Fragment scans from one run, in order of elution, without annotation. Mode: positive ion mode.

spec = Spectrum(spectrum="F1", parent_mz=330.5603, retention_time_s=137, mz_array=[162.054, 282.028, 264.017, 246.007, 202.017, 208.060, 163.057, 220.028, 144.044, 238.039], intensity_array=[100, 23, 19, 19, 15, 13, 10, 9, 6, 5])

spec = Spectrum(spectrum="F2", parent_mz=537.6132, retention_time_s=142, mz_array=[162.054, 453.060, 208.060, 190.049, 282.028, 264.017, 246.007, 454.064, 471.072, 163.058], intensity_array=[100, 73, 53, 32, 32, 30, 28, 16, 15, 11])

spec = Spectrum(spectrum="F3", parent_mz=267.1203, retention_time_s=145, mz_array=[120.080, 162.055, 103.055, 233.162, 91.053, 121.083, 161.101, 211.093, 121.098, 208.035], intensity_array=[100, 37, 28, 15, 14, 12, 11, 11, 11, 10])

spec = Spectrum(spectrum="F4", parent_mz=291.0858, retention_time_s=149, mz_array=[139.038, 123.043, 147.044, 161.059, 207.063, 84.081, 111.043, 140.041, 130.086, 179.068], intensity_array=[100, 63, 22, 16, 11, 11, 11, 9, 8, 6])

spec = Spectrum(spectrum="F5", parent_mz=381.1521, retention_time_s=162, mz_array=[216.087, 286.092, 234.123, 246.098, 240.087, 230.103, 217.092, 242.105, 258.099, 188.070], intensity_array=[100, 51, 36, 27, 22, 18, 15, 13, 12, 11])

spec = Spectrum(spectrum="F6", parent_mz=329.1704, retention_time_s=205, mz_array=[149.059, 152.070, 170.081, 161.059, 123.044, 121.064, 142.086, 165.055, 153.072, 295.100], intensity_array=[100, 96, 36, 36, 32, 10, 10, 10, 9, 8])

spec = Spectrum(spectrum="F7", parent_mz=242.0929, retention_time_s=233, mz_array=[137.059, 160.991, 179.002, 197.010, 122.036, 211.074, 138.063, 94.040, 215.021, 161.993], intensity_array=[100, 53, 44, 24, 22, 11, 9, 9, 8, 7])

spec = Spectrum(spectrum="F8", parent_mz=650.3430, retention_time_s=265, mz_array=[236.128, 307.200, 484.279, 502.289, 206.117, 472.280, 650.344, 454.269, 455.259, 485.283], intensity_array=[100, 85, 73, 50, 44, 33, 31, 27, 23, 22])

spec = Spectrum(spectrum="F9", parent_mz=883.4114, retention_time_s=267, mz_array=[617.248, 323.091, 439.186, 618.251, 589.254, 324.094, 422.160, 315.134, 440.189, 493.195], intensity_array=[100, 87, 59, 43, 23, 18, 18, 17, 17, 13])

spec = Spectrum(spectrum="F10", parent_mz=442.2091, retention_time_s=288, mz_array=[137.059, 308.067, 351.085, 439.184, 250.143, 422.159, 309.071, 138.063, 325.104, 352.087], intensity_array=[100, 39, 27, 10, 10, 9, 9, 7, 6, 6])

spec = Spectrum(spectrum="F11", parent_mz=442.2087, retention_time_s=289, mz_array=[137.059, 177.053, 351.085, 308.067, 145.027, 352.086, 151.075, 250.143, 325.102, 138.061], intensity_array=[100, 52, 40, 37, 35, 14, 14, 13, 10, 10])

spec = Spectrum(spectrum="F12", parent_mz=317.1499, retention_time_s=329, mz_array=[180.101, 206.047, 224.058, 204.031, 181.103, 240.053, 222.043, 242.068, 138.091, 120.080], intensity_array=[100, 26, 23, 21, 15, 15, 13, 10, 9, 8])

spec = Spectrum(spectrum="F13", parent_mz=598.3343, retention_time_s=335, mz_array=[162.054, 208.059, 190.048, 163.057, 209.062, 355.261, 191.052, 146.058], intensity_array=[100, 49, 38, 11, 6, 5, 5, 4])

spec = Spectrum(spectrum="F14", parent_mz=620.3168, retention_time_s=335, mz_array=[540.003, 477.988, 558.014, 230.041, 393.971, 620.317, 475.991, 455.985, 415.970, 413.975], intensity_array=[100, 39, 34, 26, 24, 21, 20, 19, 18, 16])

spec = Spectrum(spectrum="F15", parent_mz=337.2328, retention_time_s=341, mz_array=[337.232, 335.217, 282.026, 264.014, 149.093, 202.017, 123.079, 149.134, 109.064, 147.113], intensity_array=[100, 68, 18, 10, 10, 8, 8, 6, 6, 6])

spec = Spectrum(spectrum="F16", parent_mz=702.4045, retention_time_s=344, mz_array=[333.179, 334.182, 287.174, 474.255, 123.041, 131.048, 587.337, 229.152, 180.101, 446.263], intensity_array=[100, 18, 12, 12, 7, 6, 6, 5, 5, 5])

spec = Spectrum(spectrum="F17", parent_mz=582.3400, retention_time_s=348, mz_array=[146.059, 192.064, 174.053, 147.062, 355.260, 193.067, 175.057], intensity_array=[100, 63, 53, 11, 8, 7, 6])

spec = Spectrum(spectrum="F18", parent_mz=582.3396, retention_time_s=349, mz_array=[146.059, 174.054, 192.064, 147.062, 193.067, 175.057, 355.261, 337.251], intensity_array=[100, 54, 54, 13, 8, 8, 6, 4])

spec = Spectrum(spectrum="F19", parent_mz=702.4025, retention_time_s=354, mz_array=[333.179, 334.181, 474.255, 287.172, 587.340, 446.266], intensity_array=[100, 21, 11, 10, 6, 5])

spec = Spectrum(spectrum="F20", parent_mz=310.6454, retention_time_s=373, mz_array=[248.020, 230.011, 266.033, 220.026, 184.005, 202.017, 186.021, 199.146, 147.116, 238.037], intensity_array=[100, 87, 52, 39, 36, 36, 32, 20, 19, 19])

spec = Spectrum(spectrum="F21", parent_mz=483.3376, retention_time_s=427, mz_array=[341.301, 483.340, 310.308, 342.305, 123.041, 481.291, 481.320, 207.098, 179.105, 155.008], intensity_array=[100, 41, 19, 19, 6, 6, 5, 5, 5, 4])

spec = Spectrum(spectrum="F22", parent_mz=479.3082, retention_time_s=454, mz_array=[479.308, 123.039, 197.075, 165.087, 209.076, 165.049, 137.054, 477.334, 123.080, 193.080], intensity_array=[100, 17, 12, 11, 11, 11, 11, 10, 10, 9])

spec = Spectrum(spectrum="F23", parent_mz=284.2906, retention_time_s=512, mz_array=[284.291, 102.089, 123.081, 88.075, 135.114, 135.080, 121.099, 163.111, 111.079, 83.050], intensity_array=[100, 14, 13, 8, 7, 6, 6, 6, 5, 5])

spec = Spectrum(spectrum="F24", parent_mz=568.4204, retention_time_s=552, mz_array=[476.358, 145.098, 159.114, 209.129, 157.098, 173.130, 197.129, 133.099, 171.114, 119.084], intensity_array=[100, 99, 97, 80, 76, 76, 71, 70, 70, 69])

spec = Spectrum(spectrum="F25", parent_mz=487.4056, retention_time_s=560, mz_array=[487.404, 123.039, 485.387, 209.074, 181.080, 197.074, 137.057, 195.099, 109.101, 165.051], intensity_array=[100, 10, 9, 6, 5, 4, 4, 4, 4, 3])

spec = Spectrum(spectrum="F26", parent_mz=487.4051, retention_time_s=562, mz_array=[487.404, 485.391, 123.039, 209.075, 181.081, 123.079, 255.117, 197.075, 283.113, 137.054], intensity_array=[100, 15, 14, 10, 9, 9, 8, 8, 7, 6])

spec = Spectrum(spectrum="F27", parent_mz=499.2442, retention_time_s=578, mz_array=[123.040, 181.080, 137.056, 255.116, 193.080, 195.094, 123.079, 197.075, 223.089, 295.148], intensity_array=[100, 56, 50, 47, 37, 36, 33, 33, 31, 30])

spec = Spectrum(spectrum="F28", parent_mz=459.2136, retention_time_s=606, mz_array=[123.040, 255.115, 197.075, 137.055, 181.080, 183.060, 269.131, 195.097, 237.108, 211.091], intensity_array=[100, 65, 60, 53, 51, 43, 37, 34, 33, 30])

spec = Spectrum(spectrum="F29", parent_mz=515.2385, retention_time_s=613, mz_array=[123.039, 181.081, 137.056, 197.076, 237.107, 255.117, 195.095, 223.090, 513.259, 209.075], intensity_array=[100, 76, 53, 52, 48, 45, 45, 38, 37, 34])

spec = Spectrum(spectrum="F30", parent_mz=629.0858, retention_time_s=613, mz_array=[629.086, 627.526, 329.151, 123.039, 255.117, 181.081, 197.077, 209.076, 237.107, 137.056], intensity_array=[100, 24, 16, 15, 14, 11, 11, 11, 10, 10])

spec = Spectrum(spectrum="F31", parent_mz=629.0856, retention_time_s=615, mz_array=[629.084, 123.039, 627.518, 329.154, 137.055, 181.081, 255.117, 197.075, 209.075, 195.097], intensity_array=[100, 31, 28, 23, 19, 17, 16, 16, 14, 13])

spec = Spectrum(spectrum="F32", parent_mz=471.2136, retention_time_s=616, mz_array=[123.040, 223.091, 181.080, 197.075, 195.096, 207.096, 209.074, 193.081, 137.055, 239.085], intensity_array=[100, 44, 43, 40, 34, 34, 33, 33, 29, 27])

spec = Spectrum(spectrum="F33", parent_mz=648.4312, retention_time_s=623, mz_array=[648.431, 329.151, 137.055, 181.080, 255.115, 123.040, 645.530, 197.076, 341.150, 193.082], intensity_array=[100, 20, 10, 10, 9, 9, 8, 8, 7, 6])

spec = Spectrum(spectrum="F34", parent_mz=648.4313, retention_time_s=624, mz_array=[648.433, 123.040, 329.153, 137.056, 645.530, 341.154, 181.080, 255.118, 197.075, 195.095], intensity_array=[100, 15, 12, 8, 7, 7, 7, 7, 6, 6])

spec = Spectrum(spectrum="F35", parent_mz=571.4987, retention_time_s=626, mz_array=[571.499, 569.481, 123.040, 197.074, 255.117, 193.081, 137.056, 295.148, 181.080, 329.155], intensity_array=[100, 21, 18, 9, 9, 8, 7, 7, 7, 6])

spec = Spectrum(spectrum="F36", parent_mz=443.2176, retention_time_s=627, mz_array=[123.040, 255.117, 197.075, 181.081, 237.105, 443.218, 183.060, 195.096, 223.090, 165.049], intensity_array=[100, 68, 55, 46, 43, 38, 36, 34, 31, 30])

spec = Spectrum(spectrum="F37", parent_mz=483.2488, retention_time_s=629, mz_array=[123.040, 181.080, 237.105, 483.248, 137.054, 481.266, 223.090, 251.122, 195.095, 121.060], intensity_array=[100, 54, 53, 47, 45, 43, 43, 38, 37, 36])

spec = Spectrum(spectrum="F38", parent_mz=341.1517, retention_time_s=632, mz_array=[209.075, 183.060, 255.115, 123.040, 181.079, 341.151, 193.082, 339.171, 95.084, 123.078], intensity_array=[100, 41, 35, 33, 31, 31, 24, 20, 11, 11])

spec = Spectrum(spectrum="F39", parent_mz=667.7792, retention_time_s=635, mz_array=[667.777, 123.040, 181.081, 255.116, 197.075, 137.055, 193.079, 237.107, 329.152, 209.073], intensity_array=[100, 9, 7, 6, 6, 6, 5, 5, 4, 4])

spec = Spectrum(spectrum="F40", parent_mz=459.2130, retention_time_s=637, mz_array=[123.040, 255.116, 181.081, 137.055, 197.076, 183.059, 269.131, 457.341, 253.139, 253.101], intensity_array=[100, 76, 70, 52, 52, 40, 38, 37, 31, 29])

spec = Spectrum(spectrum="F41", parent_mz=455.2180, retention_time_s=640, mz_array=[123.040, 137.056, 209.075, 181.081, 193.079, 223.092, 251.122, 455.216, 121.060, 453.222], intensity_array=[100, 62, 55, 53, 48, 47, 39, 35, 33, 30])

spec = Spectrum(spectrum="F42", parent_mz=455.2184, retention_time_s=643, mz_array=[123.040, 181.081, 209.075, 197.075, 237.107, 193.080, 195.096, 223.091, 235.127, 255.116], intensity_array=[100, 68, 67, 45, 43, 42, 40, 36, 34, 28])

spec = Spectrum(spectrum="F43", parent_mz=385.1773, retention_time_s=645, mz_array=[255.115, 123.039, 183.060, 181.079, 197.076, 237.106, 121.060, 137.056, 256.120, 179.100], intensity_array=[100, 66, 54, 50, 29, 27, 26, 24, 21, 21])

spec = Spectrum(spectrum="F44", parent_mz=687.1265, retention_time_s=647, mz_array=[687.125, 329.150, 123.039, 685.423, 181.081, 197.075, 685.567, 255.115, 237.106, 341.152], intensity_array=[100, 7, 7, 7, 6, 5, 4, 4, 4, 3])

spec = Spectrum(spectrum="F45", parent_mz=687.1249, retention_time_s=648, mz_array=[687.126, 329.152, 685.428, 123.040, 137.055, 684.701, 197.075, 181.081, 685.589, 685.562], intensity_array=[100, 7, 7, 5, 4, 4, 4, 4, 3, 3])

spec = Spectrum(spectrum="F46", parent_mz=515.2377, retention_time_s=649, mz_array=[123.040, 181.081, 197.075, 255.116, 137.055, 195.095, 237.105, 193.082, 209.071, 295.145], intensity_array=[100, 64, 55, 51, 43, 34, 28, 26, 26, 25])

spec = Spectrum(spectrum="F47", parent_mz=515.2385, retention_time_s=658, mz_array=[123.040, 181.080, 197.075, 137.055, 255.115, 209.075, 237.105, 195.097, 179.063, 251.122], intensity_array=[100, 82, 63, 56, 52, 44, 43, 40, 31, 29])

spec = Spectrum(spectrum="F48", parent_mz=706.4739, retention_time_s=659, mz_array=[706.473, 329.151, 255.115, 123.039, 197.076, 181.080, 195.096, 137.057, 193.080, 403.187], intensity_array=[100, 6, 6, 6, 5, 5, 4, 4, 4, 4])

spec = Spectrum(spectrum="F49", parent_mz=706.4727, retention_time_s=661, mz_array=[706.472, 329.153, 123.040, 181.081, 197.075, 137.054, 193.081, 403.190, 237.106, 211.089], intensity_array=[100, 5, 4, 3, 3, 2, 2, 2, 2, 2])

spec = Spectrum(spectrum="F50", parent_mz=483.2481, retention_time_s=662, mz_array=[123.039, 181.079, 237.107, 209.073, 295.147, 483.248, 223.092, 251.122, 481.238, 137.056], intensity_array=[100, 51, 42, 39, 36, 36, 34, 30, 30, 30])

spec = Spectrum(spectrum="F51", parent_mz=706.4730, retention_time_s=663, mz_array=[706.474, 329.150, 123.039, 197.075, 255.116, 209.075, 137.055, 403.187, 195.095, 181.080], intensity_array=[100, 5, 4, 4, 4, 3, 2, 2, 2, 2])

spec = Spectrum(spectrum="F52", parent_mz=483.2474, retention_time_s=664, mz_array=[123.039, 181.082, 209.076, 237.107, 195.096, 295.149, 223.090, 255.115, 121.061, 221.112], intensity_array=[100, 62, 50, 45, 43, 42, 41, 37, 37, 35])

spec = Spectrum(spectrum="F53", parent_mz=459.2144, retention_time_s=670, mz_array=[123.040, 255.116, 197.075, 183.061, 181.080, 137.055, 269.131, 179.064, 457.339, 237.106], intensity_array=[100, 70, 58, 44, 44, 43, 35, 31, 26, 25])

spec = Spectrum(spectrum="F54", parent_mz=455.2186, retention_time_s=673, mz_array=[123.040, 209.076, 237.106, 197.074, 193.081, 121.061, 137.055, 181.080, 195.095, 455.220], intensity_array=[100, 67, 41, 40, 34, 34, 34, 33, 29, 29])

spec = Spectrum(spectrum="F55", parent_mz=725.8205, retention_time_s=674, mz_array=[725.821, 685.427, 686.434, 255.118, 123.040, 197.076, 195.096, 181.081, 137.055, 329.153], intensity_array=[100, 11, 6, 4, 4, 4, 4, 3, 3, 3])

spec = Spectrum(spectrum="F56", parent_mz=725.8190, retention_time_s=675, mz_array=[725.820, 685.428, 686.430, 123.039, 181.083, 197.076, 137.054, 255.117, 295.148, 329.148], intensity_array=[100, 10, 5, 4, 3, 3, 3, 3, 2, 2])

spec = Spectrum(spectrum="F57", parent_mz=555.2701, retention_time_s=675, mz_array=[123.040, 181.081, 237.106, 209.076, 137.055, 197.073, 295.147, 311.144, 251.122, 195.096], intensity_array=[100, 73, 49, 47, 47, 43, 36, 35, 32, 31])

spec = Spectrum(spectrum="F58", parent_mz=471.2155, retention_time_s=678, mz_array=[123.041, 209.075, 181.081, 197.076, 267.118, 223.091, 195.097, 137.055, 255.117, 281.133], intensity_array=[100, 51, 43, 42, 41, 40, 30, 29, 24, 23])

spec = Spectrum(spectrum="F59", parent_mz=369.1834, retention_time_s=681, mz_array=[123.040, 237.107, 181.082, 255.116, 209.075, 183.057, 121.061, 195.097, 193.080, 223.091], intensity_array=[100, 83, 52, 44, 41, 30, 26, 26, 23, 22])

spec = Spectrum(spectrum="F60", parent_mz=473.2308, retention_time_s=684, mz_array=[123.040, 181.081, 209.074, 197.077, 137.056, 255.119, 267.117, 195.099, 193.079, 223.093], intensity_array=[100, 57, 54, 52, 40, 40, 37, 35, 29, 21])

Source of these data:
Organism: Mus musculus
Instrument: maXis
Study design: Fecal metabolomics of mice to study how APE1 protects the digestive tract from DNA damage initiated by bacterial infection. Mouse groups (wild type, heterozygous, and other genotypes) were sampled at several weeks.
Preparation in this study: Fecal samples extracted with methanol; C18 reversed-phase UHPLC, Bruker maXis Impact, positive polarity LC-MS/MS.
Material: feces
Extract: methanol
Method: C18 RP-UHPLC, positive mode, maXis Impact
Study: SEED Mouse Fecal
